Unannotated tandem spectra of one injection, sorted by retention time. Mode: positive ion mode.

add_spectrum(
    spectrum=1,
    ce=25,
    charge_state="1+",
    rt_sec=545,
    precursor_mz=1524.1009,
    mz=[86.0968, 184.0730, 718.5380, 806.5682],
    intensity=[4, 100, 8, 9]
)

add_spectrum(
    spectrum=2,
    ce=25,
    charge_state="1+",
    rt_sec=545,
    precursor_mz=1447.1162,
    mz=[184.0729, 703.5730, 744.5527],
    intensity=[100, 6, 9]
)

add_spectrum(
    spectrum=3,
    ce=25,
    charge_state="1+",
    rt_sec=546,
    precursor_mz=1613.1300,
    mz=[184.0730, 185.0766, 806.5682, 807.5713],
    intensity=[100, 6, 14, 13]
)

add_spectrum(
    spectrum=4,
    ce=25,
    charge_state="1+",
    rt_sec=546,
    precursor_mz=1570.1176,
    mz=[184.0729, 764.5577, 806.5679],
    intensity=[100, 10, 12]
)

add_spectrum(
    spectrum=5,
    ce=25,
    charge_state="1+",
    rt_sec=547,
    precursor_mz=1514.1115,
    mz=[184.0730, 185.0765, 186.0775],
    intensity=[100, 16, 7]
)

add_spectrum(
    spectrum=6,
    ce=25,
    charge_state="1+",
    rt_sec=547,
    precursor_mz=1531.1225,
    mz=[86.0968, 146.9816, 184.0730, 198.0887, 542.4900, 623.5037, 645.4841, 666.4823, 725.5555, 769.4763, 828.5497, 1531.1169],
    intensity=[27, 17, 24, 7, 79, 6, 56, 100, 95, 36, 62, 7]
)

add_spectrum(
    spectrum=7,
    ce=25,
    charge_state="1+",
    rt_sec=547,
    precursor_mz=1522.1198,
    mz=[86.0969, 184.0730, 185.0766, 716.5577, 806.5692],
    intensity=[5, 100, 5, 7, 4]
)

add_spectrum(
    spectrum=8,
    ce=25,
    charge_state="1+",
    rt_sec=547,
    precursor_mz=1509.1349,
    mz=[184.0729, 703.5735, 806.5677],
    intensity=[100, 5, 10]
)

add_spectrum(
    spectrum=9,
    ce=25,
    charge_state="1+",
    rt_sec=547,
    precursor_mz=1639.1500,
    mz=[86.0968, 184.0729, 185.0765, 806.5682, 807.5712, 832.5838, 833.5873],
    intensity=[4, 100, 6, 6, 6, 6, 6]
)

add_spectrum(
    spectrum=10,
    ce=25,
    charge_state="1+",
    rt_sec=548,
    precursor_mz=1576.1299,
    mz=[184.0729, 770.5678, 806.5677],
    intensity=[100, 8, 9]
)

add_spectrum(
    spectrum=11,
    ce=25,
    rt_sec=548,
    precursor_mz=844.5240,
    mz=[86.0968, 162.9554, 184.0730, 196.0730, 252.2686, 264.2681, 282.2790, 502.4983, 504.5143, 520.5080, 661.4585, 785.4500],
    intensity=[13, 17, 100, 5, 7, 71, 7, 10, 5, 11, 5, 27]
)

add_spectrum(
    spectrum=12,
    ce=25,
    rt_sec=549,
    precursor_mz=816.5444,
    mz=[86.0968, 184.0729, 536.2665],
    intensity=[6, 100, 12]
)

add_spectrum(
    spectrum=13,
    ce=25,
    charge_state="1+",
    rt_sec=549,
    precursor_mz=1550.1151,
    mz=[184.0729, 744.5528, 806.5681],
    intensity=[100, 8, 9]
)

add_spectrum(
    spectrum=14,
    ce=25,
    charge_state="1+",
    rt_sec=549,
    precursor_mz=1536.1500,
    mz=[184.0728, 185.0764, 832.5832, 833.5868],
    intensity=[100, 6, 4, 5]
)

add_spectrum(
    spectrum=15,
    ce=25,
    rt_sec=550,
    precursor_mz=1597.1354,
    mz=[86.0968, 184.0728, 185.0764, 764.5580, 832.5845, 833.5868],
    intensity=[4, 100, 6, 4, 4, 5]
)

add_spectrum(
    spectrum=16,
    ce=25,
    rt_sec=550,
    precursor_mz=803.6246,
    mz=[86.0968, 184.0729, 185.0765, 536.2666, 537.2695, 803.6319],
    intensity=[6, 100, 8, 7, 11, 5]
)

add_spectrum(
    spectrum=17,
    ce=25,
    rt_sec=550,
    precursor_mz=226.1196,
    mz=[86.0968, 124.9997, 184.0729, 226.1199],
    intensity=[8, 6, 100, 52]
)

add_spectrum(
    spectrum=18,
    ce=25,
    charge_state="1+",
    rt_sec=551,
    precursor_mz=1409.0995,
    mz=[184.0729, 703.5735, 706.5371],
    intensity=[100, 5, 8]
)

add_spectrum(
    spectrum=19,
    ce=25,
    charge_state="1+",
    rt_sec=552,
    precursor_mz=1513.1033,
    mz=[184.0729, 185.0765, 706.5372, 707.5403, 806.5682, 807.5712],
    intensity=[100, 7, 6, 5, 6, 7]
)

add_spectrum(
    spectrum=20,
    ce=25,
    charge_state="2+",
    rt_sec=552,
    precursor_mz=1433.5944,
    mz=[86.0968, 104.1072, 146.9815, 184.0729, 185.0765, 378.9865, 438.0605, 545.4518, 669.4445, 703.5734, 726.5583, 728.5186, 730.5319, 939.5503],
    intensity=[8, 6, 6, 100, 5, 5, 15, 5, 9, 7, 5, 23, 5, 7]
)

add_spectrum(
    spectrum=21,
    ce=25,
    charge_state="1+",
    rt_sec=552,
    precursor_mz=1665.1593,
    mz=[86.0968, 184.0728, 185.0765, 832.5834, 833.5867],
    intensity=[4, 100, 5, 11, 11]
)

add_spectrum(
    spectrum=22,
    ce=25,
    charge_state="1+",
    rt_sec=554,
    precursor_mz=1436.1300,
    mz=[184.0728, 185.0765, 732.5524, 733.5560],
    intensity=[100, 7, 4, 4]
)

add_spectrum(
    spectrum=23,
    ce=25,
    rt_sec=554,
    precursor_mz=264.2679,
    mz=[82.0655, 264.2679],
    intensity=[1, 100]
)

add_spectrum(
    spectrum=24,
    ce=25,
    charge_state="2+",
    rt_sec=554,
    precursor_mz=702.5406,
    mz=[184.0730, 561.4869, 702.5422],
    intensity=[100, 18, 6]
)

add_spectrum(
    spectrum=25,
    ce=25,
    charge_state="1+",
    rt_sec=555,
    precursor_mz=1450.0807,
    mz=[184.0729, 706.5369, 744.5533, 1450.0842],
    intensity=[100, 10, 10, 4]
)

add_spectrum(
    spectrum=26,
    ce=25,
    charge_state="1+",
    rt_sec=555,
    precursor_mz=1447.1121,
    mz=[86.0968, 184.0730, 744.5554],
    intensity=[4, 100, 4]
)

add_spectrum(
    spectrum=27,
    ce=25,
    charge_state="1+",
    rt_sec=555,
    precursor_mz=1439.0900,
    mz=[184.0729, 185.0765, 706.5372, 707.5407, 732.5530, 733.5561, 1439.0859],
    intensity=[100, 7, 7, 6, 6, 7, 5]
)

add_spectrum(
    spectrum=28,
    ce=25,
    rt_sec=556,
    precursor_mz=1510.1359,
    mz=[86.0968, 184.0730, 185.0766, 804.5844],
    intensity=[4, 100, 5, 4]
)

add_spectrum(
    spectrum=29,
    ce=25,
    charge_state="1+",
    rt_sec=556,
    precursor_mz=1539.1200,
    mz=[184.0728, 185.0765, 706.5372, 707.5404, 832.5836, 833.5868],
    intensity=[100, 6, 6, 5, 5, 7]
)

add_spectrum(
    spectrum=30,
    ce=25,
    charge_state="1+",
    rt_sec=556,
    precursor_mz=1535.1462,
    mz=[184.0729, 703.5726, 832.5835],
    intensity=[100, 4, 9]
)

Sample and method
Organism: Homo sapiens
Instrument: ABI Sciex 6600 TripleTOF
Genotype: circLARP2 knockout
Strain: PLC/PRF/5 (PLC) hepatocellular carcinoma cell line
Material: Cultured cells
Sample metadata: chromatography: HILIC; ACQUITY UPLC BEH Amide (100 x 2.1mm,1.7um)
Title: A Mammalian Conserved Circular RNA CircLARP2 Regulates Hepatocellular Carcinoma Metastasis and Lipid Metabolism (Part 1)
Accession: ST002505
